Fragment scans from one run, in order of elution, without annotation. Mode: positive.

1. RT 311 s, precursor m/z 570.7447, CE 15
[70.064,787],[84.043,375],[84.082,375],[86.097,387],[120.082,491],[132.084,712],[136.076,999],[137.083,462],[151.060,350],[167.946,450],[183.149,737],[201.067,375],[217.134,400],[227.110,412],[256.176,337],[265.024,387],[266.057,362],[268.043,362],[269.128,375],[269.161,562],[275.125,375],[292.082,362],[299.182,662],[309.132,575],[348.201,649],[375.426,487],[379.222,724],[390.085,337],[438.926,350],[444.885,350],[475.039,649],[493.167,337],[499.071,512],[531.151,375],[545.853,861],[550.269,375]

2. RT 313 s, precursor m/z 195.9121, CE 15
[53.047,271],[53.927,214],[53.975,657],[60.085,268],[62.892,257],[63.977,554],[71.974,271],[72.936,351],[75.881,928],[80.065,699],[83.095,856],[84.967,383],[85.024,528],[85.945,282],[94.908,314],[95.948,214],[96.959,243],[104.101,440],[106.046,314],[113.969,214],[116.064,300],[118.921,257],[120.956,300],[121.082,542],[129.991,342],[134.015,385],[135.011,599],[136.002,271],[136.936,381],[157.815,428],[172.058,828],[178.796,300],[181.007,300],[185.210,457],[187.991,999],[192.776,243]

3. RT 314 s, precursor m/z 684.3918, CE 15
[70.066,526],[117.057,310],[120.077,643],[121.063,700],[159.078,482],[173.131,678],[181.079,586],[200.136,380],[200.141,378],[203.117,333],[228.133,299],[229.134,368],[234.122,310],[248.109,333],[268.072,390],[278.046,356],[283.140,448],[286.069,310],[299.198,586],[306.190,448],[319.815,310],[321.263,310],[407.081,344],[420.009,356],[448.050,494],[470.264,999],[518.138,310],[550.154,448],[550.946,356],[589.747,413],[590.421,815],[608.270,586],[614.318,310],[626.362,321],[630.344,310],[657.248,310]

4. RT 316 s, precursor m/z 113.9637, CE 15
[53.005,634],[58.997,396],[61.043,253],[61.982,333],[67.971,454],[69.962,301],[72.966,266],[79.911,333],[87.002,270],[89.974,534],[94.079,270],[97.909,587],[105.077,999],[109.021,234]

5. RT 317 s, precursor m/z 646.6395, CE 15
[84.043,255],[102.054,376],[108.054,248],[140.952,255],[179.090,308],[183.791,443],[191.115,280],[191.121,406],[192.008,323],[219.079,255],[223.144,293],[253.991,300],[267.070,263],[279.024,293],[341.303,308],[344.147,248],[354.938,353],[357.949,488],[358.855,263],[387.159,285],[398.180,248],[454.128,240],[461.246,240],[461.312,300],[463.344,586],[468.145,315],[469.089,270],[478.281,421],[494.563,263],[508.657,293],[509.899,255],[516.479,255],[531.281,308],[533.302,390],[594.752,999],[630.286,278]

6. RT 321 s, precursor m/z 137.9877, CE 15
[49.999,424],[54.040,999],[54.891,306],[56.890,439],[66.090,510],[71.065,326],[71.088,285],[77.080,326],[86.883,306],[94.872,550],[94.921,306],[98.961,285],[99.921,347],[105.928,856],[106.888,326],[119.969,693],[124.083,326],[127.157,510],[129.910,387],[130.048,343],[131.056,489]

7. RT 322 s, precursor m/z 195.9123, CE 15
[55.933,513],[71.954,513],[107.084,778],[113.963,999],[125.071,567],[126.071,702],[158.102,567],[165.066,513],[168.081,459]

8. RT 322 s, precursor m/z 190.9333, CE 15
[107.050,681],[112.956,792],[144.967,999],[151.056,749],[164.055,613]

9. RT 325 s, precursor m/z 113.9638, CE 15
[70.898,805],[91.054,999]

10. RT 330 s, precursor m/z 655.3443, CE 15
[84.044,439],[116.018,342],[120.082,999],[136.078,336],[165.102,353],[185.126,262],[187.146,239],[197.105,205],[268.078,245],[276.133,387],[281.087,285],[288.134,199],[305.182,382],[312.152,234],[313.272,273],[325.152,285],[327.100,325],[330.959,479],[411.702,330],[439.770,268],[440.236,239],[449.217,205],[467.886,222],[472.258,290],[490.269,262],[494.729,541],[509.264,404],[532.231,330],[557.710,325],[578.593,313],[582.117,308],[619.350,279],[620.394,342],[637.338,524],[645.775,262],[648.315,479]

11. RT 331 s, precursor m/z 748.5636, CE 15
[72.081,597],[86.097,402],[109.099,444],[110.070,846],[122.059,608],[130.063,777],[142.065,916],[147.114,597],[150.017,458],[155.118,389],[157.096,513],[157.134,569],[159.093,541],[173.128,833],[175.050,597],[205.082,472],[209.997,389],[282.140,486],[326.137,555],[341.302,430],[352.144,402],[406.078,597],[418.166,721],[425.284,402],[440.238,569],[454.091,569],[456.053,541],[462.742,541],[487.201,416],[488.215,430],[489.355,999],[493.133,555],[564.925,402],[629.378,472],[706.372,486],[744.918,624]

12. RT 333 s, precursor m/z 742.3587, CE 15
[70.064,689],[87.055,480],[95.084,460],[136.073,556],[159.091,509],[174.131,370],[184.073,410],[215.118,410],[232.075,440],[259.239,460],[269.066,460],[289.136,509],[328.154,500],[333.201,380],[340.193,370],[387.146,450],[438.155,490],[460.052,859],[465.231,470],[481.400,500],[491.172,440],[496.819,450],[547.238,480],[552.333,609],[559.435,819],[567.782,554],[567.796,995],[568.305,939],[583.443,500],[597.191,549],[598.624,999],[625.657,689],[664.560,400],[678.225,390],[682.814,440],[742.362,380]

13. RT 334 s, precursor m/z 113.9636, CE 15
[58.268,529],[67.582,999]

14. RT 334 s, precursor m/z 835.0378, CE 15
[91.056,453],[162.090,426],[241.106,440],[299.210,613],[302.145,466],[310.145,453],[311.856,453],[314.275,440],[369.214,746],[406.728,426],[465.097,519],[480.176,693],[488.066,480],[490.135,599],[494.261,559],[498.052,426],[516.768,426],[576.058,519],[595.516,613],[599.499,839],[599.771,533],[611.654,679],[631.262,613],[665.606,453],[685.072,466],[687.976,666],[688.286,573],[706.354,639],[713.272,453],[720.214,493],[731.793,999],[747.344,440],[768.338,440],[787.837,493],[813.331,440],[821.372,573]

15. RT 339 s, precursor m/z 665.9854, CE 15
[70.064,458],[96.070,670],[116.072,611],[120.081,694],[130.066,505],[146.068,540],[170.118,505],[173.129,970],[226.116,458],[277.129,470],[297.116,552],[315.171,517],[326.124,482],[340.198,458],[341.306,884],[353.143,482],[364.137,670],[421.278,717],[433.218,447],[443.192,588],[463.342,694],[466.210,529],[531.257,529],[552.224,552],[556.732,517],[561.221,623],[563.768,505],[583.946,681],[599.283,999],[603.186,658],[604.224,474],[604.239,545],[622.785,517],[629.294,505],[631.628,564],[633.802,458]

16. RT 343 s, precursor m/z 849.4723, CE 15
[86.095,369],[110.073,499],[115.051,304],[171.113,999],[189.108,332],[200.138,311],[229.155,311],[231.113,585],[231.148,340],[234.168,484],[299.207,340],[428.174,405],[500.451,744],[518.225,398],[560.689,311],[591.430,340],[610.278,441],[611.299,383],[616.768,390],[632.224,369],[638.454,730],[688.304,376],[732.333,311],[774.836,398],[795.783,484],[796.043,470],[811.020,426],[812.284,311],[813.392,347],[817.066,477],[823.493,470],[831.524,405],[832.468,405],[838.733,448],[843.266,636],[849.485,628]

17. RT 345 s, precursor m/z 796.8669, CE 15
[60.092,310],[72.081,404],[86.097,370],[136.073,306],[144.103,302],[159.093,341],[186.048,492],[190.086,292],[201.124,999],[216.111,297],[229.116,692],[235.147,404],[258.856,331],[301.069,297],[320.167,516],[341.306,311],[398.243,326],[484.734,346],[505.268,350],[523.062,462],[545.271,316],[557.103,608],[572.226,409],[578.596,375],[602.483,316],[603.285,331],[648.223,341],[662.590,355],[680.720,409],[697.734,307],[709.345,350],[712.914,346],[727.593,321],[728.553,433],[770.689,458],[788.667,497]

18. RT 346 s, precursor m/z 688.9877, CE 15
[70.066,924],[86.097,639],[91.054,639],[98.023,368],[110.073,384],[136.078,669],[159.091,648],[161.113,377],[163.077,473],[166.054,419],[173.131,403],[209.107,359],[215.140,394],[231.097,658],[249.156,999],[264.132,368],[267.144,473],[283.102,631],[328.122,517],[342.189,377],[357.216,394],[404.204,412],[406.127,368],[433.722,430],[436.092,368],[436.258,447],[441.191,394],[533.718,517],[533.748,359],[542.799,359],[563.537,543],[640.494,570],[650.993,491],[665.661,508],[666.813,368],[671.311,368]

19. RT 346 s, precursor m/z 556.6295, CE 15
[70.065,307],[86.095,789],[110.070,789],[136.076,368],[157.064,298],[171.081,324],[174.134,298],[181.048,290],[197.126,315],[205.097,298],[225.139,412],[226.081,298],[279.031,324],[295.151,315],[327.130,359],[346.741,394],[398.123,298],[399.717,543],[414.203,298],[425.807,999],[428.113,456],[433.188,456],[436.270,324],[453.683,473],[457.165,359],[475.742,315],[482.198,342],[495.222,307],[516.197,324],[521.257,421],[525.270,333],[526.286,359],[530.184,298],[533.674,412],[542.259,412],[545.620,430]

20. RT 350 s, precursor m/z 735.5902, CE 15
[64.940,308],[70.067,315],[83.008,448],[86.096,999],[121.882,290],[136.076,313],[143.117,308],[159.093,854],[183.115,443],[186.092,374],[186.798,401],[197.131,350],[243.126,331],[243.949,318],[277.694,290],[305.090,439],[341.304,813],[354.138,345],[372.459,308],[425.498,331],[509.241,308],[540.251,438],[556.691,490],[582.595,299],[591.388,705],[591.544,290],[603.240,406],[607.371,471],[622.283,598],[670.165,383],[676.677,383],[678.302,303],[723.283,322],[726.842,299],[731.828,413],[735.592,405]

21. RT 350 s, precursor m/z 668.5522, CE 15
[74.058,467],[84.044,443],[86.096,837],[110.072,673],[120.082,662],[128.014,402],[136.073,591],[137.083,394],[159.092,999],[174.134,566],[183.112,623],[198.083,533],[201.125,739],[229.105,574],[263.099,419],[293.123,468],[320.240,648],[342.312,484],[347.098,566],[353.170,492],[373.182,394],[429.181,443],[432.357,533],[475.138,681],[490.753,402],[509.338,443],[526.252,484],[556.351,402],[557.221,492],[568.972,451],[576.706,476],[577.608,410],[588.903,394],[594.916,427],[653.608,484],[666.889,492]

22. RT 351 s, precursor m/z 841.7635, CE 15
[70.066,462],[86.098,778],[110.070,326],[120.082,407],[125.069,331],[132.082,289],[136.074,435],[159.092,458],[229.119,342],[341.306,668],[373.702,304],[415.132,298],[428.350,359],[444.209,436],[617.126,392],[624.303,287],[626.293,420],[659.798,436],[682.646,370],[736.686,364],[742.925,342],[762.996,353],[777.296,409],[783.340,353],[789.685,292],[796.384,287],[803.036,364],[807.061,342],[812.145,309],[818.416,441],[826.316,999],[832.371,304],[834.128,624],[837.841,546],[838.161,944],[840.012,866]

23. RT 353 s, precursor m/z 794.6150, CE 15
[52.051,220],[63.926,295],[72.080,327],[82.078,361],[95.032,214],[96.098,999],[97.102,261],[120.082,414],[184.072,258],[201.122,520],[229.154,232],[233.766,245],[283.021,268],[319.086,443],[341.309,430],[351.208,280],[366.322,236],[430.007,254],[439.893,283],[474.058,659],[535.076,239],[572.908,311],[582.694,289],[583.062,305],[587.211,236],[589.550,245],[638.665,223],[656.533,217],[663.594,264],[725.417,638],[747.432,264],[754.040,229],[755.080,248],[763.754,267],[781.244,280],[785.358,226]

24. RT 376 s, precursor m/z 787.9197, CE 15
[70.067,24],[86.096,217],[98.984,25],[109.103,24],[125.001,43],[171.090,21],[184.073,999],[185.077,93],[186.092,26],[217.135,27],[240.131,26],[283.018,40],[341.311,23],[370.329,59],[392.669,21],[580.848,23],[628.201,21],[632.843,48],[633.306,23],[644.314,21],[647.490,23],[649.525,43],[652.756,22],[654.023,25],[662.314,37],[667.329,26],[706.081,23],[712.343,30],[716.232,51],[721.887,20],[726.635,22],[770.235,27],[786.371,22]

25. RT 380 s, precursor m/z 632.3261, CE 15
[55.984,279],[58.985,426],[67.884,485],[68.005,364],[81.913,281],[82.023,284],[84.913,854],[86.095,554],[89.087,324],[93.919,327],[94.959,297],[100.963,279],[101.054,396],[120.081,999],[136.076,345],[139.144,324],[142.880,295],[156.911,388],[173.095,386],[174.821,375],[195.983,287],[201.124,471],[215.870,565],[216.747,685],[229.155,321],[244.092,343],[247.203,284],[277.004,396],[279.041,297],[311.677,278],[334.021,289],[350.305,538],[392.097,356],[494.155,359],[536.232,475],[593.990,426]

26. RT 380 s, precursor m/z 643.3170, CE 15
[70.064,999],[84.045,392],[86.098,440],[120.080,431],[136.076,583],[137.023,376],[147.117,416],[152.870,392],[184.070,408],[212.111,471],[229.155,927],[255.176,368],[293.103,488],[331.081,424],[347.032,431],[368.720,551],[378.114,983],[398.162,400],[417.152,471],[419.724,519],[424.158,440],[433.757,416],[443.168,376],[462.192,519],[475.860,639],[481.510,376],[492.240,424],[498.285,360],[533.205,527],[558.506,400],[563.311,408],[565.769,408],[566.406,512],[586.767,400],[587.554,440],[619.892,488]

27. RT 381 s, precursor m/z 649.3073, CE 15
[84.081,654],[102.056,578],[110.072,590],[136.073,944],[145.061,527],[171.096,636],[181.135,490],[184.076,572],[185.172,627],[187.143,881],[199.076,490],[303.132,599],[305.130,500],[313.273,772],[341.304,472],[406.654,463],[429.496,472],[447.783,527],[463.341,772],[465.361,541],[466.359,999],[467.337,563],[467.369,599],[473.384,554],[490.169,554],[516.183,981],[522.206,536],[522.229,545],[533.179,847],[533.191,569],[536.222,493],[545.790,572],[551.196,509],[552.196,699],[560.852,527],[645.959,563]

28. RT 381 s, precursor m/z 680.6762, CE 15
[70.065,619],[84.044,387],[86.095,853],[98.985,365],[120.080,657],[129.101,328],[159.092,452],[159.121,328],[169.060,372],[184.074,394],[229.067,496],[243.026,401],[263.138,832],[264.268,350],[274.121,328],[299.127,547],[341.304,497],[341.310,477],[342.308,387],[343.843,438],[417.219,328],[421.045,438],[424.223,409],[439.764,343],[444.904,387],[453.697,379],[492.726,387],[504.272,460],[560.276,335],[566.310,496],[592.835,379],[625.809,365],[629.838,999],[630.330,336],[630.347,435],[633.196,387]

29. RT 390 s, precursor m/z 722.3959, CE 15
[73.086,328],[120.083,471],[135.118,357],[184.071,507],[198.084,314],[199.148,350],[251.177,735],[299.712,814],[313.276,371],[341.304,591],[348.218,357],[352.320,357],[356.199,407],[373.110,364],[381.203,435],[395.310,378],[395.325,581],[465.365,999],[504.318,385],[527.616,378],[529.248,407],[541.253,335],[542.489,706],[545.229,371],[578.281,307],[588.230,464],[597.070,335],[609.283,485],[670.688,378],[678.167,357],[680.314,392],[712.391,407],[715.245,599],[716.645,471],[722.386,694],[722.407,541]

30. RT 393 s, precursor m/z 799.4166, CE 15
[70.065,39],[86.096,97],[98.983,31],[120.082,47],[125.000,24],[136.078,28],[184.074,999],[185.078,66],[187.109,47],[199.107,33],[227.100,34],[242.083,24],[314.176,39],[322.179,26],[341.303,78],[419.269,28],[496.281,24],[573.289,87],[577.276,26],[617.514,26],[628.040,30],[634.314,32],[657.514,34],[660.851,36],[686.364,28],[691.379,24],[697.294,31],[725.912,47],[736.678,35],[738.361,30],[743.798,47],[751.346,30],[763.449,27],[768.938,45],[790.861,29],[799.406,46]

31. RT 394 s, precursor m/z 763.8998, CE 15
[61.010,27],[79.055,26],[83.079,26],[95.086,46],[155.083,44],[181.100,28],[184.073,98],[213.091,29],[287.106,28],[301.947,27],[302.160,38],[313.275,31],[318.206,33],[335.119,30],[339.294,46],[342.310,29],[354.275,81],[413.213,29],[449.739,36],[505.358,36],[581.375,30],[605.128,32],[611.276,29],[617.242,26],[623.503,999],[624.506,292],[624.521,58],[625.519,481],[626.520,106],[684.990,41],[685.685,61],[696.428,39],[722.200,31],[722.624,71],[730.999,26],[754.861,37]

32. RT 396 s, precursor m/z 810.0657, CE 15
[59.953,89],[69.098,40],[85.947,124],[86.096,157],[91.055,42],[94.963,79],[107.029,64],[120.968,58],[124.999,100],[184.074,999],[196.246,49],[197.904,43],[227.788,48],[304.727,39],[306.711,39],[341.305,188],[405.461,40],[475.096,40],[597.863,61],[607.333,40],[623.494,65],[623.511,90],[624.509,159],[625.513,236],[625.534,42],[626.521,92],[626.587,197],[627.534,611],[628.532,109],[696.659,87],[750.572,74],[751.583,51],[779.180,115],[804.055,73],[806.110,44],[808.447,62]

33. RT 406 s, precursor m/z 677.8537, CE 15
[81.073,443],[104.108,430],[117.069,519],[131.060,594],[145.100,443],[175.057,443],[187.176,519],[188.015,544],[191.165,632],[209.080,506],[210.089,569],[227.100,632],[261.130,557],[337.667,493],[341.309,734],[342.310,512],[369.221,607],[383.683,468],[433.181,531],[454.171,455],[459.224,645],[489.514,544],[493.356,544],[495.373,619],[501.198,468],[525.162,455],[541.544,670],[553.334,999],[631.277,734],[636.330,468],[636.832,480],[651.318,468],[653.856,493],[659.370,429],[671.332,746],[675.354,696]

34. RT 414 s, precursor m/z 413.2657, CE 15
[69.069,65],[97.062,41],[117.070,98],[134.990,50],[139.075,51],[145.121,56],[157.100,87],[158.141,53],[159.078,50],[171.120,45],[180.141,125],[184.072,46],[193.104,47],[197.132,65],[200.132,37],[214.102,51],[221.106,51],[239.079,58],[247.117,63],[249.246,69],[261.051,45],[270.857,41],[278.250,39],[295.096,46],[298.198,55],[299.324,47],[301.141,41],[302.132,38],[302.140,90],[315.717,58],[321.198,46],[391.243,53],[398.287,46],[399.180,74],[408.262,50],[413.268,999]

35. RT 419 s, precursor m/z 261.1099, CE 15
[81.055,307],[81.070,538],[88.950,327],[93.070,672],[95.016,552],[98.965,634],[111.980,346],[115.054,403],[118.918,288],[122.101,269],[135.079,346],[136.990,288],[143.080,615],[150.089,653],[153.072,327],[157.098,380],[166.210,327],[171.080,999],[173.135,480],[181.937,346],[192.094,327],[195.066,363],[195.139,826],[198.138,711],[202.029,557],[204.865,288],[205.104,864],[208.134,269],[209.128,288],[211.814,384],[216.089,461],[217.059,288],[219.051,288],[223.146,500],[261.113,307]

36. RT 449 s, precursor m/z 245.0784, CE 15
[77.038,758],[115.020,551],[115.054,517],[119.083,957],[128.064,655],[132.902,861],[142.079,517],[144.096,655],[147.044,792],[149.089,930],[153.073,619],[171.113,999],[175.994,758],[186.130,998],[187.145,999],[197.134,551],[199.147,723],[201.162,620],[220.124,551],[227.080,620],[234.117,655]

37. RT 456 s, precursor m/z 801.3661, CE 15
[86.096,97],[125.000,53],[184.073,999],[185.074,22],[361.037,72],[801.358,42],[801.374,45]

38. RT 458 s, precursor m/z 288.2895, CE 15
[79.056,431],[81.068,340],[94.065,590],[94.880,659],[95.085,381],[98.962,999],[108.046,818],[116.949,356],[123.080,840],[133.077,363],[133.099,340],[135.042,424],[155.091,976],[162.123,386],[168.911,681],[169.107,454],[173.131,885],[179.084,340],[183.113,450],[188.148,431],[228.091,363],[246.158,636],[270.183,545],[273.115,500]

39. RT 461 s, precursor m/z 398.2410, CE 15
[86.096,27],[123.005,7],[125.000,21],[126.005,20],[129.104,6],[134.058,8],[135.116,6],[159.902,7],[170.957,9],[183.152,16],[184.072,130],[185.076,10],[187.088,7],[197.132,7],[212.930,8],[213.054,8],[214.054,9],[229.088,12],[241.120,7],[256.928,8],[258.144,11],[263.216,6],[264.264,38],[264.270,99],[264.733,14],[265.268,14],[266.220,7],[267.210,6],[280.175,8],[292.022,12],[310.926,7],[333.666,11],[336.266,6],[381.290,7],[384.107,12],[398.241,999]

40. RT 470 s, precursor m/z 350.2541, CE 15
[61.012,115],[87.063,769],[88.062,140],[89.042,269],[91.020,156],[107.054,86],[115.059,122],[115.095,999],[115.875,119],[116.095,240],[117.073,91],[117.094,160],[122.059,101],[130.078,115],[131.083,112],[137.058,108],[143.056,122],[143.089,706],[145.084,84],[149.060,87],[150.002,101],[171.117,197],[171.122,438],[177.162,160],[187.113,91],[197.030,157],[200.071,129],[208.016,167],[235.144,136],[245.228,125],[250.831,80],[262.855,80],[324.256,223],[331.148,98],[333.251,125],[334.233,94]

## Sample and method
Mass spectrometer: Waters SYNAPT G2-S
